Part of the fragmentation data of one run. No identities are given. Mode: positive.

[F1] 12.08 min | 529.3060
Mz:85.1062; abundance:666 / Mz:123.1186; abundance:1000 / Mz:228.0998; abundance:578 / Mz:248.1660; abundance:733 / Mz:256.2022; abundance:444 /
Mz:291.2172; abundance:666 / Mz:305.2075; abundance:467 / Mz:309.2197; abundance:444 / Mz:355.3051; abundance:555 / Mz:377.2354; abundance:444 /
Mz:392.7847; abundance:800 / Mz:411.2751; abundance:533 / Mz:422.2391; abundance:444 / Mz:442.3239; abundance:578 / Mz:452.1941; abundance:533 /
Mz:488.2758; abundance:533 / Mz:489.2979; abundance:444 / Mz:491.3413; abundance:578 / Mz:511.4036; abundance:444 / Mz:523.1227; abundance:444

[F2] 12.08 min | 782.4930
Mz:265.1728; abundance:6 / Mz:782.4994; abundance:1000

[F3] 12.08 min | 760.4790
Mz:231.1068; abundance:8 / Mz:526.6246; abundance:6 / Mz:760.4872; abundance:1000

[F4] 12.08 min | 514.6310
Mz:89.0569; abundance:533 / Mz:109.0962; abundance:444 / Mz:123.1200; abundance:444 / Mz:133.0886; abundance:533 / Mz:147.1203; abundance:489 /
Mz:247.0571; abundance:851 / Mz:248.0498; abundance:533 / Mz:276.1704; abundance:555 / Mz:277.1584; abundance:467 / Mz:281.0647; abundance:733 /
Mz:305.1526; abundance:467 / Mz:305.1903; abundance:489 / Mz:315.1917; abundance:444 / Mz:329.1513; abundance:444 / Mz:329.2120; abundance:733 /
Mz:437.8264; abundance:533 / Mz:451.3817; abundance:600 / Mz:454.1469; abundance:910 / Mz:473.3045; abundance:888 / Mz:473.3257; abundance:511 /
Mz:474.2743; abundance:578 / Mz:474.3056; abundance:689 / Mz:475.3921; abundance:689 / Mz:486.2034; abundance:467 / Mz:490.4284; abundance:644 /
Mz:497.4390; abundance:622 / Mz:508.2470; abundance:1000

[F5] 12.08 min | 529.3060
Mz:124.0799; abundance:384 / Mz:156.1465; abundance:342 / Mz:257.1574; abundance:397 / Mz:274.0693; abundance:425 / Mz:276.7593; abundance:384 /
Mz:300.2022; abundance:1000 / Mz:376.9096; abundance:493 / Mz:401.2677; abundance:342 / Mz:417.2166; abundance:918 / Mz:448.2098; abundance:644 /
Mz:448.2263; abundance:719 / Mz:455.2341; abundance:480 / Mz:458.9486; abundance:342 / Mz:463.4393; abundance:411 / Mz:466.2767; abundance:329 /
Mz:469.4083; abundance:466 / Mz:469.4285; abundance:397 / Mz:472.2536; abundance:342 / Mz:510.2394; abundance:329

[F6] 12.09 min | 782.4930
Mz:80.0597; abundance:12 / Mz:188.1101; abundance:6 / Mz:391.3162; abundance:6 / Mz:782.4988; abundance:1000

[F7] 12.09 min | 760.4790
Mz:115.0865; abundance:6 / Mz:365.2003; abundance:6 / Mz:760.4861; abundance:1000

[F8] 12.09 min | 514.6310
Mz:109.1028; abundance:366 / Mz:133.0863; abundance:352 / Mz:202.0853; abundance:380 / Mz:247.0470; abundance:324 / Mz:247.0601; abundance:1000 /
Mz:256.1766; abundance:338 / Mz:259.0911; abundance:409 / Mz:261.1453; abundance:648 / Mz:313.1742; abundance:380 / Mz:319.2014; abundance:338 /
Mz:337.3199; abundance:338 / Mz:339.1828; abundance:394 / Mz:341.2207; abundance:352 / Mz:355.7378; abundance:338 / Mz:362.2469; abundance:352 /
Mz:368.2909; abundance:394 / Mz:399.2175; abundance:676 / Mz:401.2806; abundance:901 / Mz:419.2959; abundance:394 / Mz:434.2469; abundance:662 /
Mz:451.3064; abundance:521 / Mz:452.1859; abundance:437 / Mz:454.1476; abundance:423 / Mz:472.1422; abundance:423 / Mz:497.4500; abundance:338 /
Mz:498.3954; abundance:409

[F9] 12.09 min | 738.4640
Mz:738.4714; abundance:1000 / Mz:738.5273; abundance:9 / Mz:738.8224; abundance:7

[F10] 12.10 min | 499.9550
Mz:62.9795; abundance:451 / Mz:89.0605; abundance:282 / Mz:110.1108; abundance:380 / Mz:139.0146; abundance:310 / Mz:147.1160; abundance:296 /
Mz:191.1388; abundance:296 / Mz:254.2144; abundance:1000 / Mz:263.0914; abundance:915 / Mz:268.0285; abundance:338 / Mz:271.0607; abundance:282 /
Mz:308.8683; abundance:282 / Mz:330.0466; abundance:296 / Mz:345.1856; abundance:310 / Mz:357.1521; abundance:422 / Mz:362.2354; abundance:282 /
Mz:377.2407; abundance:352 / Mz:441.3347; abundance:605 / Mz:443.3495; abundance:310 / Mz:482.4040; abundance:282

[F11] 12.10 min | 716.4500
Mz:133.0879; abundance:9 / Mz:716.4580; abundance:1000

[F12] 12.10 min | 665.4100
Mz:116.0760; abundance:261 / Mz:140.0662; abundance:261 / Mz:165.0317; abundance:326 / Mz:183.0706; abundance:304 / Mz:225.0435; abundance:217 /
Mz:237.0778; abundance:293 / Mz:243.1712; abundance:315 / Mz:283.2684; abundance:1000 / Mz:293.0098; abundance:413 / Mz:297.0353; abundance:326 /
Mz:305.1361; abundance:250 / Mz:318.1305; abundance:250 / Mz:335.1796; abundance:272 / Mz:353.3384; abundance:217 / Mz:377.2362; abundance:467 /
Mz:397.2421; abundance:424 / Mz:409.1901; abundance:359 / Mz:444.2792; abundance:239 / Mz:471.3453; abundance:228 / Mz:475.3561; abundance:293 /
Mz:482.7073; abundance:228 / Mz:491.3375; abundance:250 / Mz:495.9256; abundance:533 / Mz:505.3520; abundance:415 / Mz:505.3677; abundance:822 /
Mz:510.3692; abundance:228 / Mz:519.3735; abundance:620 / Mz:524.4736; abundance:228 / Mz:544.8686; abundance:380 / Mz:583.3748; abundance:337 /
Mz:599.3945; abundance:424 / Mz:606.3609; abundance:359 / Mz:621.5331; abundance:261 / Mz:623.4495; abundance:250 / Mz:631.3696; abundance:261

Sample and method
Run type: blank
Title: CoverCrop RootExudates LCMS/MS DDA
